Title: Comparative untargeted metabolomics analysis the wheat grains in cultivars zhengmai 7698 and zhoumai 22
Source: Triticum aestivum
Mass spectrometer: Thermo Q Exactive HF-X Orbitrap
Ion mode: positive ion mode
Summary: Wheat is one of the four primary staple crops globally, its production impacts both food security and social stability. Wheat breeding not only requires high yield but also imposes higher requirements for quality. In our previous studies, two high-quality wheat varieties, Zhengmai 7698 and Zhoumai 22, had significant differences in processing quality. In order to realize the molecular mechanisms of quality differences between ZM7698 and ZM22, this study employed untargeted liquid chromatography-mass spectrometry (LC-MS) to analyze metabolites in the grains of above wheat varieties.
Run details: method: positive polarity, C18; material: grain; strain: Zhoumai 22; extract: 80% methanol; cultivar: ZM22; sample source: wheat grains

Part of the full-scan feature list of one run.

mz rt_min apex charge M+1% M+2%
113.0235 0.31 4.0e6 - - -
127.0390 0.33 5.7e6 - - -
113.0235 0.38 3.9e6 - - -
113.0235 0.42 3.8e6 - - -
248.9008 0.51 2.3e7 - - -
280.9268 0.51 2.2e7 - - -
123.0443 0.51 1.7e7 1 10 -
182.9956 0.51 1.7e7 - - -
281.9123 0.51 1.6e7 - - -
182.0239 0.51 1.2e7 - - -
197.0111 0.51 1.2e7 - - -
260.9213 0.51 9.3e6 - - -
191.1182 0.51 9.1e6 1 13 -
336.9313 0.51 8.5e6 - - -
113.0237 0.51 8.3e6 - - -
199.0115 0.51 8.3e6 - - -
261.9192 0.51 8.1e6 - - -
177.9930 0.51 6.8e6 - - -
165.0215 0.51 6.5e6 - - -
168.0081 0.51 5.7e6 - - -
207.1131 0.51 5.7e6 - - -
322.9521 0.51 5.5e6 - - -
201.0071 0.51 4.8e6 - - -
322.9157 0.51 4.7e6 - - -
297.9283 0.51 4.6e6 - - -
221.4847 0.51 4.5e6 - - -
179.0366 0.51 4.4e6 - - -
145.0174 0.52 7.8e6 - - -
261.1601 0.52 7.1e6 1 18 -
293.9343 0.52 4.6e6 - - -
265.9399 0.52 4.0e6 - - -
103.0071 0.52 3.8e6 - - -
133.0347 0.52 2.9e7 1 13 20
246.9443 0.52 2.5e7 - - -
175.0281 0.52 2.0e7 - - -
167.0229 0.52 1.7e7 - - -
143.0018 0.52 1.6e7 - - -
102.9707 0.52 1.5e7 - - -
181.0386 0.52 1.5e7 - - -
177.0437 0.52 1.5e7 - - -
185.0422 0.52 9.7e6 - - -
153.0050 0.52 8.9e6 - - -
278.9707 0.52 8.5e6 - - -
127.0351 0.52 7.4e6 - - -
163.0280 0.52 7.2e6 - - -
214.9179 0.52 7.1e6 - - -
139.0547 0.52 6.7e6 - - -
247.0128 0.52 5.7e6 - - -
136.0044 0.52 5.6e6 - - -
264.9548 0.52 5.1e6 - - -
131.0020 0.52 5.0e6 - - -
161.0125 0.52 4.9e6 - - -
177.0075 0.52 4.8e6 - - -
232.9285 0.52 4.3e6 - - -
121.0175 0.52 3.8e6 - - -
125.0391 0.53 1.8e7 - - -
248.9377 0.53 1.3e7 - - -
216.9115 0.53 6.3e6 - - -
234.9218 0.53 5.3e6 - - -
219.1131 0.53 4.3e6 1 13 -
282.2795 0.54 2.0e7 1 19 -
304.2615 0.54 1.3e7 1 18 -
162.9918 0.54 4.3e6 - - -
196.0033 0.55 2.2e7 - - -
294.9206 0.55 4.2e6 - - -
173.0291 0.56 1.5e7 - - -
124.0395 0.56 4.9e6 - - -
181.0498 0.56 3.9e6 - - -
153.0548 0.57 1.1e7 1 9 -
205.1338 0.58 1.8e7 1 13 -
127.0391 0.59 2.8e7 1 8 -
117.0549 0.59 4.9e6 - - -
129.0548 0.60 6.4e6 - - -
111.0444 0.60 5.6e6 1 8 -
115.0392 0.62 4.7e6 - - -
145.0496 0.63 8.1e6 1 7 -
149.9612 0.64 1.5e7 - - -
159.0134 0.64 8.5e6 - - -
181.9874 0.71 1.2e7 - - -
139.0391 0.72 7.0e6 1 7 -
149.9611 0.73 2.3e7 - - -
199.0604 0.73 1.6e7 1 11 -
123.0443 0.73 1.4e7 - - -
155.0704 0.80 9.7e6 - - -
140.0468 0.82 5.7e6 - - -
149.9611 0.85 2.8e7 - - -
129.0548 0.86 5.1e6 - - -
118.0865 0.89 1.2e7 1 6 -
140.0682 0.89 4.9e6 - - -
144.9976 0.90 5.6e6 - - -
169.0499 0.93 4.6e6 1 10 -
149.9611 0.95 2.8e7 - - -
129.0548 0.99 4.4e6 - - -
139.0390 1.02 6.2e6 - - -
132.9584 1.03 1.5e7 - - -
136.9533 1.03 9.4e6 - - -
189.9925 1.04 1.6e7 - - -
118.9429 1.04 9.4e6 - - -
167.9717 1.05 1.1e7 - - -
175.9769 1.05 6.3e6 - - -
176.9847 1.05 6.1e6 - - -
227.9386 1.05 5.6e6 - - -
177.9563 1.06 8.2e6 - - -
135.9454 1.06 5.7e6 - - -
152.9693 1.11 1.6e7 - - -
138.9536 1.11 9.8e6 - - -
178.9850 1.11 5.6e6 - - -
177.0246 1.11 4.8e6 - - -
120.9432 1.11 4.3e6 - - -
153.9671 1.12 2.4e7 - - -
135.9565 1.12 1.7e7 - - -
139.9514 1.12 1.5e7 - - -
167.9828 1.12 1.0e7 - - -
121.9411 1.12 9.2e6 - - -
161.0296 1.12 8.7e6 1 13 -
179.9829 1.12 8.1e6 - - -
235.9466 1.12 7.9e6 1 16 17
154.9647 1.12 6.5e6 - - -
231.0352 1.12 6.1e6 1 14 14
193.9987 1.12 4.2e6 - - -
161.9724 1.12 4.2e6 - - -
140.9490 1.12 4.1e6 - - -
151.0088 1.13 2.3e7 1 12 18
137.0295 1.13 2.3e7 1 15 18
200.9733 1.13 2.0e7 1 24 23
163.0452 1.13 2.0e7 1 14 15
165.0246 1.13 1.5e7 1 14 15
117.0399 1.13 1.4e7 1 15 18
134.0354 1.13 1.3e7 1 10 -
253.9319 1.13 1.3e7 1 16 15
102.0096 1.13 1.1e7 1 8 -
247.0151 1.13 1.1e7 1 24 25
151.0452 1.13 1.0e7 1 12 19
107.0012 1.13 1.0e7 - - -
263.9415 1.13 9.2e6 1 16 16
267.9475 1.13 8.4e6 1 30 16
235.9213 1.13 7.2e6 - - -
106.0044 1.13 7.0e6 - - -
214.9889 1.13 6.9e6 1 26 28
261.0307 1.13 6.2e6 1 27 30
128.0249 1.13 5.9e6 - - -
286.9586 1.13 5.6e6 - - -
249.9258 1.13 5.4e6 - - -
221.9310 1.13 5.4e6 1 14 -
259.0151 1.13 5.2e6 1 25 26
148.0145 1.13 4.6e6 - - -
221.9819 1.13 4.4e6 - - -
175.0453 1.13 4.1e6 - - -
249.9368 1.13 3.8e6 - - -
146.0354 1.14 2.6e7 1 12 6
161.0659 1.14 2.5e7 1 11 14
114.9879 1.14 1.3e7 1 13 -
216.9508 1.14 1.1e7 1 13 11
160.0511 1.14 9.4e6 1 13 -
165.0609 1.14 8.2e6 1 14 17
123.0140 1.14 7.9e6 - - -
133.9991 1.14 7.9e6 1 11 11
185.0661 1.14 7.8e6 1 12 12
187.0817 1.14 7.8e6 - - -
129.0398 1.14 7.4e6 1 13 15
177.0609 1.14 7.4e6 - - -
234.9614 1.14 6.7e6 - - -
148.0510 1.14 6.5e6 1 11 -
131.0554 1.14 6.3e6 - - -
190.9889 1.14 4.9e6 1 24 60
116.9862 1.16 1.5e7 - - -
102.9707 1.16 1.3e7 - - -
120.9812 1.16 1.0e7 - - -
148.9760 1.16 5.2e6 - - -
161.0123 1.16 4.8e6 - - -
163.0277 1.16 4.1e6 - - -
161.1285 1.17 1.5e7 1 7 -
126.0915 1.17 7.3e6 - - -
133.0972 1.18 5.1e6 - - -
131.1292 1.19 1.4e7 - - -
309.1656 1.19 4.4e6 - - -
223.0246 1.21 1.6e7 - - -
236.9049 1.21 1.3e7 1 12 27
336.8436 1.21 1.3e7 - - -
488.7891 1.21 1.2e7 - - -
404.8276 1.21 9.8e6 1 16 39
490.7869 1.21 5.8e6 - - -
237.0402 1.21 4.5e6 - - -
572.7506 1.21 6.3e6 1 19 57
390.9472 1.21 5.5e6 - - -
510.7833 1.21 5.1e6 - - -
656.7119 1.21 4.4e6 - - -
442.7959 1.22 2.5e7 1 7 39
546.7276 1.22 2.2e7 1 8 12
710.6536 1.22 1.7e7 1 18 61
294.8431 1.22 1.4e7 - - -
358.8347 1.22 1.3e7 - - -
610.7186 1.22 1.3e7 - - -
794.6148 1.22 1.2e7 1 43 78
878.5761 1.22 9.8e6 1 51 97
462.7658 1.22 8.9e6 - - -
190.9120 1.22 8.8e6 - - -
694.6797 1.22 8.6e6 - - -
964.5359 1.22 8.0e6 1 33 32
778.6411 1.22 7.1e6 - - -
410.9854 1.22 7.0e6 1 10 14
612.7169 1.22 6.8e6 - - -
962.5366 1.22 6.5e6 1 52 -
1048.4961 1.22 5.4e6 - - -
862.6029 1.22 4.9e6 - - -
630.6891 1.22 4.9e6 - - -
696.6782 1.22 4.7e6 - - -
780.6399 1.22 4.4e6 - - -
921.5556 1.22 4.3e6 - - -
837.5948 1.22 4.2e6 1 69 -
948.5621 1.22 4.2e6 - - -
1132.4588 1.22 4.2e6 - - -
864.6009 1.22 4.1e6 - - -
231.9886 1.23 1.9e7 1 6 14
418.9533 1.23 1.5e7 - - -
334.9920 1.23 1.2e7 - - -
586.8760 1.23 6.5e6 - - -
670.8370 1.23 5.7e6 - - -
502.9144 1.23 4.9e6 - - -
465.0408 1.24 2.9e7 1 15 13
376.8952 1.24 2.5e7 - - -
532.7026 1.24 2.2e7 - - -
534.7002 1.24 1.8e7 - - -
448.7412 1.24 1.1e7 - - -
294.9320 1.24 7.0e6 - - -
235.0569 1.24 5.9e6 - - -
218.0427 1.24 5.8e6 - - -
227.1157 1.24 5.3e6 - - -
420.9514 1.24 4.7e6 - - -
549.0028 1.24 4.6e6 - - -
516.7290 1.24 3.9e6 - - -
282.8161 1.25 1.8e7 - - -
181.9617 1.25 8.4e6 - - -
421.0402 1.25 7.0e6 - - -
194.0329 1.25 4.9e6 - - -
114.8929 1.26 2.4e7 - - -
282.9052 1.26 2.1e7 - - -
158.0925 1.26 2.0e7 - - -
130.0976 1.26 1.9e7 - - -
154.1340 1.26 1.8e7 - - -
116.0709 1.26 1.3e7 - - -
176.1162 1.26 1.3e7 - - -
356.8377 1.26 1.3e7 - - -
452.9147 1.26 1.2e7 - - -
284.9026 1.26 1.1e7 - - -
432.7677 1.26 7.7e6 - - -
454.9119 1.26 6.5e6 - - -
284.1373 1.26 6.0e6 - - -
528.8444 1.26 5.0e6 - - -
526.8472 1.26 4.8e6 - - -
434.7648 1.26 4.5e6 - - -
456.7937 1.26 4.4e6 - - -
360.8326 1.26 4.4e6 - - -
116.8911 1.26 4.1e6 - - -
455.0120 1.27 2.6e7 1 15 46
266.1600 1.27 2.4e7 - - -
214.8501 1.27 1.7e7 - - -
344.9054 1.27 1.7e7 - - -
192.9988 1.27 1.5e7 - - -
247.9126 1.27 1.1e7 - - -
110.0716 1.27 1.0e7 - - -
170.0925 1.27 8.3e6 - - -
551.0889 1.27 7.8e6 - - -
528.9449 1.27 7.6e6 - - -
187.1444 1.27 7.3e6 - - -
379.9661 1.27 6.6e6 - - -
418.8380 1.27 5.7e6 - - -
417.9218 1.27 5.7e6 - - -
514.9150 1.27 5.6e6 - - -
530.9425 1.27 5.5e6 - - -
162.0761 1.27 5.0e6 - - -
363.0081 1.27 5.0e6 - - -
152.0707 1.27 5.0e6 - - -
169.0973 1.27 4.9e6 - - -
321.8452 1.27 4.9e6 - - -
224.1129 1.27 4.8e6 - - -
382.8611 1.27 4.7e6 - - -
480.8386 1.27 4.0e6 - - -
123.5944 1.27 4.0e6 - - -
116.0345 1.28 1.9e7 - - -
517.0122 1.28 1.5e7 1 16 18
291.9750 1.28 1.2e7 - - -
222.9884 1.28 9.8e6 - - -
155.0427 1.28 9.6e6 - - -
209.9567 1.28 8.7e6 - - -
310.8286 1.28 8.6e6 - - -
373.0297 1.28 6.6e6 - - -
383.8451 1.28 6.1e6 - - -
196.8780 1.28 6.0e6 - - -
176.8942 1.28 5.8e6 - - -
345.8893 1.28 4.1e6 - - -
185.0324 1.29 1.6e7 - - -
475.1769 1.29 1.6e7 1 19 -
254.0191 1.29 9.7e6 - - -
357.9619 1.29 6.4e6 - - -
395.9179 1.29 4.2e6 - - -
181.0708 1.29 3.8e6 - - -
243.1834 1.30 1.7e7 - - -
216.0633 1.30 1.0e7 - - -
322.9694 1.30 7.8e6 - - -
140.0468 1.30 4.2e6 - - -
279.0476 1.31 2.4e7 1 8 -
441.1765 1.31 1.3e7 - - -
124.9998 1.31 1.2e7 - - -
431.9988 1.31 1.1e7 - - -
285.0136 1.31 1.1e7 - - -
247.0579 1.31 7.7e6 - - -
235.0215 1.31 7.6e6 - - -
295.1137 1.31 7.0e6 - - -
236.9925 1.31 6.6e6 - - -
432.2214 1.31 6.6e6 - - -
113.0000 1.31 6.1e6 - - -
335.0737 1.31 5.6e6 - - -
105.1045 1.31 5.5e6 - - -
133.0571 1.31 5.4e6 - - -
333.0695 1.31 5.2e6 - - -
293.0842 1.31 5.0e6 - - -
272.9770 1.31 5.0e6 - - -
461.0456 1.31 4.9e6 - - -
111.0442 1.31 4.7e6 - - -
186.0165 1.31 4.4e6 - - -
277.1395 1.31 4.2e6 - - -
223.9722 1.31 4.0e6 - - -
623.0979 1.31 3.8e6 - - -
515.2129 1.32 2.1e7 1 16 -
205.0683 1.32 1.6e7 - - -
191.0318 1.32 1.2e7 - - -
203.0528 1.32 1.0e7 - - -
383.0950 1.32 1.0e7 - - -
215.0178 1.32 9.9e6 - - -
234.0973 1.32 8.3e6 - - -
358.1748 1.32 6.3e6 - - -
206.1025 1.32 5.9e6 - - -
259.0926 1.32 5.5e6 - - -
129.0547 1.32 5.0e6 - - -
132.0656 1.32 4.8e6 - - -
252.9735 1.32 4.3e6 - - -
259.1069 1.32 4.3e6 - - -
249.0372 1.32 4.3e6 - - -
397.0741 1.32 4.1e6 - - -
263.0740 1.32 4.0e6 - - -
309.1292 1.33 1.2e7 - - -
183.0864 1.33 9.8e6 - - -
292.1977 1.33 8.1e6 - - -
553.1684 1.33 7.4e6 - - -
165.0758 1.33 6.6e6 - - -
175.0577 1.33 5.9e6 - - -
291.1297 1.33 5.1e6 - - -
206.0459 1.33 4.2e6 - - -
291.1188 1.33 4.1e6 - - -
301.1523 1.33 7.9e6 - - -
301.1426 1.33 7.5e6 - - -
331.1168 1.33 6.4e6 - - -
177.0620 1.33 6.1e6 - - -
221.4810 1.34 1.2e7 - - -
339.0984 1.34 3.9e6 - - -
306.2127 1.34 3.7e6 - - -
413.1448 1.34 1.4e7 - - -
492.2677 1.34 6.0e6 - - -
507.2791 1.35 1.1e7 - - -
469.3228 1.35 1.1e7 - - -
153.0759 1.35 4.2e6 - - -
439.1421 1.36 1.7e7 1 16 -
564.2131 1.36 1.1e7 - - -
549.2132 1.36 6.8e6 - - -
258.1037 1.36 6.7e6 - - -
195.5994 1.36 6.4e6 - - -
116.0456 1.36 4.7e6 - - -
520.2233 1.36 3.9e6 - - -
127.0388 1.36 2.5e7 - - -
166.0534 1.36 1.1e7 - - -
236.1625 1.36 1.0e7 - - -
117.7447 1.36 6.0e6 - - -
118.4291 1.36 5.8e6 - - -
637.2296 1.36 2.7e7 - - -
109.0282 1.36 9.6e6 - - -
814.2813 1.36 9.4e6 1 31 -
799.2818 1.36 4.5e6 - - -
490.1765 1.37 2.8e7 1 16 -
594.2238 1.37 2.3e7 1 25 -
608.2392 1.37 1.7e7 1 28 -
489.1144 1.37 1.3e7 - - -
221.4858 1.37 8.8e6 - - -
292.1027 1.37 7.9e6 - - -
476.1611 1.37 7.9e6 - - -
624.2342 1.37 6.9e6 - - -
310.1131 1.37 6.5e6 - - -
264.1078 1.37 3.9e6 - - -
306.2023 1.38 1.6e7 - - -
144.0477 1.38 1.2e7 - - -
175.1078 1.38 1.1e7 - - -
638.2106 1.38 7.8e6 - - -
462.1814 1.38 7.7e6 - - -
122.0713 1.38 2.0e7 - - -
248.1129 1.38 1.9e7 1 11 -
446.1866 1.38 1.2e7 1 21 -
192.0867 1.38 5.9e6 - - -
475.1769 1.39 2.1e7 1 16 -
867.2369 1.39 2.1e7 1 41 22
1047.3009 1.39 1.3e7 1 29 -
